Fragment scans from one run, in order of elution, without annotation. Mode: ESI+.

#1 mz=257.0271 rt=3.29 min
[172.956, 1.00] / [230.014, 0.82] / [238.219, 0.05] / [109.060, 0.03] / [122.885, 0.03] / [193.212, 0.03] / [239.218, 0.02] / [154.925, 0.02] /
[257.026, 0.02]

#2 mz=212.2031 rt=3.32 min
[194.100, 1.00] / [100.069, 0.59] / [153.105, 0.58] / [195.231, 0.55] / [141.139, 0.23]

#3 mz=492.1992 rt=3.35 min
[227.054, 1.00] / [431.421, 0.29] / [474.569, 0.19] / [135.081, 0.14] / [456.416, 0.12] / [328.404, 0.10] / [393.035, 0.08] / [473.951, 0.05] /
[475.316, 0.05] / [433.998, 0.04]

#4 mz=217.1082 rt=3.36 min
[199.091, 1.00] / [173.123, 0.77] / [155.127, 0.47] / [158.048, 0.21] / [198.052, 0.11] / [189.244, 0.10] / [111.079, 0.05] / [135.106, 0.04] /
[83.029, 0.03]

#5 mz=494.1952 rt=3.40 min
[229.087, 1.00] / [227.065, 0.53] / [476.170, 0.47] / [477.277, 0.36] / [228.134, 0.36] / [184.044, 0.25] / [328.330, 0.24] / [432.245, 0.17] /
[136.180, 0.16] / [285.260, 0.12]

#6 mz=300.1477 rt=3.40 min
[268.331, 1.00] / [254.231, 0.98] / [283.281, 0.86] / [273.266, 0.31] / [145.147, 0.18] / [126.085, 0.17] / [238.251, 0.13] / [255.992, 0.13] /
[161.157, 0.13] / [239.204, 0.12]

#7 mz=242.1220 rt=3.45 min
[242.121, 1.00] / [207.902, 0.02] / [180.050, 0.02] / [116.850, 0.01] / [210.112, 0.01] / [224.165, 0.01] / [94.874, 0.01] / [123.117, 0.01] /
[207.199, 0.01]

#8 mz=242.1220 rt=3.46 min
[225.154, 1.00] / [224.238, 0.93] / [186.227, 0.64] / [123.054, 0.37] / [232.739, 0.15] / [148.128, 0.09] / [200.024, 0.09] / [198.242, 0.09] /
[183.192, 0.08] / [164.148, 0.08]

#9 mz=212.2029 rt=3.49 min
[194.243, 1.00] / [136.171, 0.72] / [180.163, 0.69] / [170.129, 0.66] / [169.215, 0.31] / [153.115, 0.27] / [166.138, 0.06]

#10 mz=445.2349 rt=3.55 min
[429.116, 1.00] / [363.014, 0.40] / [385.252, 0.20] / [341.115, 0.12] / [436.269, 0.07] / [436.899, 0.07] / [303.015, 0.06] / [427.293, 0.06] /
[404.025, 0.06] / [428.215, 0.06]

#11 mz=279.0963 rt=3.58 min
[195.163, 1.00] / [261.286, 0.77] / [89.084, 0.53] / [133.050, 0.43] / [149.009, 0.31] / [204.943, 0.30] / [151.129, 0.27] / [219.268, 0.20] /
[139.102, 0.15] / [233.291, 0.09]

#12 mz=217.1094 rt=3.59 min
[199.201, 1.00] / [173.087, 0.96] / [155.172, 0.49] / [129.080, 0.25] / [111.064, 0.16] / [176.084, 0.12] / [158.158, 0.11] / [109.034, 0.09] /
[119.157, 0.08] / [125.105, 0.08]

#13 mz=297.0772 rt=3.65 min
[100.076, 1.00] / [236.202, 0.30] / [297.078, 0.10]

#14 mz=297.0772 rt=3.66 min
[236.255, 1.00] / [279.292, 0.16] / [236.856, 0.03]

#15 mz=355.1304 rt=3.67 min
[297.105, 1.00] / [327.362, 0.12] / [263.290, 0.11] / [319.379, 0.09] / [260.093, 0.06] / [299.266, 0.06] / [255.230, 0.05] / [324.308, 0.05] /
[294.698, 0.05] / [262.310, 0.04]

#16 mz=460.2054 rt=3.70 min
[312.119, 1.00] / [442.159, 0.22] / [443.285, 0.17] / [375.157, 0.16] / [340.223, 0.09] / [203.076, 0.07] / [379.083, 0.05] / [258.058, 0.04] /
[201.042, 0.03] / [425.502, 0.02]

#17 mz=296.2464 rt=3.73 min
[279.273, 1.00] / [100.133, 0.11] / [236.160, 0.06] / [182.111, 0.05] / [151.997, 0.04] / [72.068, 0.04] / [260.303, 0.03] / [226.117, 0.02] /
[215.048, 0.02] / [186.188, 0.02]

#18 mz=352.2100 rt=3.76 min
[334.286, 1.00] / [306.281, 0.50] / [292.301, 0.46] / [171.151, 0.39] / [157.092, 0.38] / [254.286, 0.31] / [316.365, 0.30] / [282.014, 0.24] /
[217.253, 0.21] / [151.937, 0.19]

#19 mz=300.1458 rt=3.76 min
[268.256, 1.00] / [281.270, 0.83] / [283.256, 0.54] / [282.257, 0.40] / [255.279, 0.16] / [230.068, 0.07] / [246.194, 0.05] / [259.143, 0.04] /
[129.051, 0.04] / [242.098, 0.04]

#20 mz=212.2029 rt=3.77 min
[180.235, 1.00] / [152.996, 0.59] / [141.102, 0.41] / [179.151, 0.40] / [60.066, 0.10]

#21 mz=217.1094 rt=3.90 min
[199.193, 1.00] / [173.152, 0.94] / [155.096, 0.88] / [111.068, 0.20] / [129.940, 0.12] / [133.041, 0.11] / [129.155, 0.09] / [171.169, 0.07] /
[197.799, 0.06]

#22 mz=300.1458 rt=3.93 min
[283.338, 1.00] / [225.228, 0.11] / [228.029, 0.08] / [227.271, 0.08] / [223.008, 0.07] / [272.332, 0.06] / [281.853, 0.06] / [212.205, 0.04] /
[240.275, 0.03] / [243.229, 0.03]

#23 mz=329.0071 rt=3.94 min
[116.053, 1.00] / [329.006, 0.71] / [268.265, 0.65] / [98.984, 0.29] / [104.993, 0.12] / [118.049, 0.11] / [174.993, 0.11] / [323.982, 0.06] /
[299.968, 0.05] / [305.040, 0.05]

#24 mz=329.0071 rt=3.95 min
[268.261, 1.00] / [253.013, 0.15] / [251.062, 0.12] / [247.038, 0.10] / [117.067, 0.07] / [310.380, 0.05] / [311.213, 0.05] / [254.988, 0.05] /
[75.060, 0.04] / [237.230, 0.04]

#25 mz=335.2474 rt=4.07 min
[238.217, 1.00] / [274.194, 0.83] / [335.247, 0.21] / [299.272, 0.09]

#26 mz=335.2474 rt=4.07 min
[274.230, 1.00] / [299.308, 0.19] / [238.225, 0.15] / [317.332, 0.02]

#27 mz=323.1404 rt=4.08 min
[305.300, 1.00] / [306.285, 0.45] / [265.194, 0.45] / [241.160, 0.37] / [277.249, 0.34] / [287.331, 0.33] / [270.787, 0.29] / [221.155, 0.22] /
[267.264, 0.21] / [169.118, 0.20]

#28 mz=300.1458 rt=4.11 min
[283.301, 1.00] / [240.134, 0.21] / [254.160, 0.12] / [243.247, 0.11] / [222.202, 0.08] / [95.023, 0.06] / [81.061, 0.06] / [107.136, 0.06] /
[129.087, 0.05] / [88.086, 0.04]

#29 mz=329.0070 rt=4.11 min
[116.053, 1.00] / [329.006, 0.69] / [268.264, 0.18] / [98.985, 0.07] / [118.049, 0.06] / [299.967, 0.05] / [117.056, 0.04] / [104.992, 0.03] /
[247.005, 0.03]

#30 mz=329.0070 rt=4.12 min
[268.302, 1.00] / [253.100, 0.48] / [251.079, 0.21] / [311.332, 0.16] / [117.098, 0.12] / [247.140, 0.12] / [310.377, 0.12] / [212.259, 0.07] /
[255.302, 0.06] / [284.251, 0.06]

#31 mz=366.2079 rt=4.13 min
[348.338, 1.00] / [349.380, 0.64] / [306.719, 0.56] / [330.699, 0.40] / [281.130, 0.37] / [347.423, 0.24] / [99.068, 0.24] / [241.122, 0.22] /
[305.297, 0.20] / [223.276, 0.17]

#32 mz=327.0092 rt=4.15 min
[250.997, 1.00] / [309.102, 0.28] / [99.133, 0.14] / [175.051, 0.12] / [115.944, 0.10] / [253.183, 0.08] / [88.013, 0.07] / [298.207, 0.06] /
[318.717, 0.06] / [133.101, 0.06]

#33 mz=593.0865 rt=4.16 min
[575.501, 1.00] / [329.073, 0.92] / [327.138, 0.35] / [574.186, 0.25] / [576.571, 0.22] / [463.345, 0.18] / [535.103, 0.16] / [557.465, 0.08] /
[533.245, 0.08] / [501.539, 0.07]

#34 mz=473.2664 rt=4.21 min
[415.176, 1.00] / [455.154, 0.68] / [456.418, 0.59] / [413.196, 0.41] / [385.302, 0.39] / [188.017, 0.33] / [357.147, 0.31] / [252.188, 0.27] /
[361.296, 0.24] / [341.270, 0.21]

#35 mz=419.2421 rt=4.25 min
[126.997, 1.00] / [293.189, 0.91] / [275.212, 0.75] / [149.098, 0.44] / [269.270, 0.36] / [402.219, 0.35] / [337.232, 0.35] / [307.362, 0.31] /
[378.370, 0.31] / [399.452, 0.29]

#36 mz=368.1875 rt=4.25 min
[309.290, 1.00] / [281.122, 0.66] / [351.401, 0.64] / [286.078, 0.17] / [323.936, 0.12] / [103.082, 0.11] / [332.200, 0.10] / [310.218, 0.09] /
[82.982, 0.08] / [281.874, 0.08]

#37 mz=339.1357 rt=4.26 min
[321.401, 1.00] / [83.101, 0.28] / [163.044, 0.27] / [281.226, 0.26] / [263.239, 0.23] / [84.115, 0.22] / [275.249, 0.20] / [296.691, 0.19] /
[239.236, 0.19] / [135.131, 0.19]

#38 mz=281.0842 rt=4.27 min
[116.100, 1.00] / [263.252, 0.87] / [245.274, 0.17] / [189.174, 0.13] / [223.115, 0.12] / [208.060, 0.09] / [236.984, 0.09] / [209.215, 0.06] /
[161.167, 0.06] / [225.188, 0.06]

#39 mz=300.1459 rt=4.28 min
[300.146, 1.00] / [268.265, 0.05] / [282.281, 0.02] / [269.265, 0.02] / [239.220, 0.02] / [189.167, 0.01] / [91.866, 0.01] / [182.899, 0.01] /
[179.823, 0.01] / [251.915, 0.01]

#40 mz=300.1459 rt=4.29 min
[283.254, 1.00] / [281.784, 0.68] / [254.301, 0.46] / [239.292, 0.38] / [269.335, 0.34] / [190.097, 0.18] / [255.167, 0.16] / [272.054, 0.13] /
[178.949, 0.12] / [259.005, 0.12]

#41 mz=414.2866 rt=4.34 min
[397.417, 1.00] / [286.359, 0.10] / [355.354, 0.09] / [356.115, 0.08] / [354.064, 0.08] / [295.253, 0.07] / [329.076, 0.05] / [279.230, 0.04] /
[297.283, 0.04] / [242.096, 0.04]

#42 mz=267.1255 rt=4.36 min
[249.134, 1.00] / [231.276, 0.36] / [209.196, 0.32] / [211.124, 0.24] / [107.083, 0.17] / [219.080, 0.13] / [248.222, 0.11] / [97.082, 0.10] /
[100.911, 0.09] / [171.076, 0.09]

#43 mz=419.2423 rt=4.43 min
[127.100, 1.00] / [274.943, 0.96] / [265.302, 0.94] / [401.403, 0.57] / [410.834, 0.56] / [313.834, 0.47] / [273.772, 0.43] / [409.807, 0.42] /
[359.135, 0.40] / [85.088, 0.37]

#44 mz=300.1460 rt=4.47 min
[300.146, 1.00] / [268.265, 0.06] / [239.220, 0.01] / [282.278, 0.01] / [269.268, 0.01] / [159.008, 0.01] / [181.222, 0.01] / [239.250, 0.01] /
[210.141, 0.01] / [124.893, 0.01]

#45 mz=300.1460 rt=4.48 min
[238.279, 1.00] / [254.312, 0.22] / [103.079, 0.14] / [237.290, 0.09] / [273.271, 0.08] / [258.899, 0.07] / [253.285, 0.06] / [232.939, 0.05] /
[240.285, 0.05] / [161.168, 0.04]

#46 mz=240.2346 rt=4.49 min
[154.155, 1.00] / [166.159, 0.96] / [206.229, 0.66] / [152.191, 0.62] / [168.093, 0.57] / [176.923, 0.56] / [195.202, 0.55] / [99.105, 0.42] /
[178.133, 0.40] / [199.070, 0.36]

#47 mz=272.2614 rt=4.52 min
[255.224, 1.00] / [188.119, 0.31] / [230.166, 0.17] / [116.075, 0.15] / [245.822, 0.13] / [172.963, 0.02]

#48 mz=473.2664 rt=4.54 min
[413.039, 1.00] / [456.480, 0.57] / [391.271, 0.56] / [409.188, 0.44] / [287.140, 0.34] / [428.820, 0.30] / [455.448, 0.26] / [197.156, 0.23] /
[415.247, 0.22] / [139.154, 0.16]

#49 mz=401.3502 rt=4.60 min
[343.329, 1.00] / [383.176, 0.47] / [300.369, 0.16] / [392.919, 0.14] / [341.161, 0.11] / [299.328, 0.07] / [280.351, 0.07] / [319.124, 0.06] /
[357.129, 0.06] / [366.339, 0.05]

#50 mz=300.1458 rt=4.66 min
[300.146, 1.00] / [268.265, 0.05] / [269.268, 0.02] / [282.281, 0.01] / [239.249, 0.01] / [269.040, 0.01] / [137.948, 0.01] / [106.104, 0.01] /
[229.859, 0.01] / [196.890, 0.01]

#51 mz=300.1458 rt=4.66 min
[282.285, 1.00] / [239.299, 0.65] / [238.189, 0.43] / [283.303, 0.28] / [281.305, 0.07] / [130.030, 0.06] / [137.151, 0.05] / [242.297, 0.05] /
[241.076, 0.04] / [258.890, 0.04]

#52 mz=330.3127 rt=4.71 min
[272.325, 1.00] / [269.226, 0.45] / [268.247, 0.40] / [312.357, 0.19] / [253.106, 0.17] / [246.256, 0.06] / [203.170, 0.06] / [251.063, 0.05] /
[254.068, 0.05] / [294.260, 0.04]

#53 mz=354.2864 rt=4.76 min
[103.012, 1.00] / [175.067, 0.44] / [337.277, 0.10] / [336.220, 0.07]

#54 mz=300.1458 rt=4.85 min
[238.176, 1.00] / [282.258, 0.26] / [268.224, 0.25] / [269.280, 0.20] / [283.232, 0.19] / [239.298, 0.17] / [280.968, 0.07] / [89.964, 0.07] /
[265.224, 0.04] / [198.858, 0.03]

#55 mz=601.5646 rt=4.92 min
[301.351, 1.00] / [584.522, 0.59] / [579.748, 0.20] / [519.120, 0.17] / [509.511, 0.17] / [527.409, 0.14] / [565.559, 0.11] / [520.216, 0.10] /
[463.391, 0.10] / [569.452, 0.09]

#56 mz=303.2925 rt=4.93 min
[242.262, 1.00] / [241.267, 0.71] / [240.296, 0.20]

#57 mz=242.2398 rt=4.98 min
[241.236, 1.00] / [242.239, 0.35] / [242.121, 0.11] / [241.279, 0.01] / [242.087, 0.01] / [241.200, 0.01] / [242.175, 0.01] / [242.286, 0.01]

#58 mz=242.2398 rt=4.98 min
[225.249, 1.00] / [196.138, 0.40] / [213.241, 0.27] / [189.084, 0.20] / [182.101, 0.15] / [93.077, 0.14] / [72.101, 0.05]

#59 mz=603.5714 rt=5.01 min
[265.260, 1.00] / [301.367, 0.61] / [543.158, 0.53] / [585.318, 0.31] / [521.269, 0.29] / [402.996, 0.29] / [522.210, 0.28] / [568.044, 0.28] /
[561.194, 0.27] / [273.813, 0.26]

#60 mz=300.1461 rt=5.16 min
[300.146, 1.00] / [90.055, 0.02] / [268.265, 0.02] / [282.245, 0.01] / [218.122, 0.01] / [282.276, 0.01] / [220.972, 0.01] / [166.086, 0.01] /
[271.202, 0.01] / [112.952, 0.01]

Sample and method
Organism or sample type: Homo sapiens
Instrument: LTQ Orbitrap Velos
Preparation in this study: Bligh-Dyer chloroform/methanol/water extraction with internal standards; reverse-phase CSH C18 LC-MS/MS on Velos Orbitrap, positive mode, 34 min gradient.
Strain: HEK293T
Time: 48 h
Treatment: viral protein NSP10 plasmid
Material: cells
Title: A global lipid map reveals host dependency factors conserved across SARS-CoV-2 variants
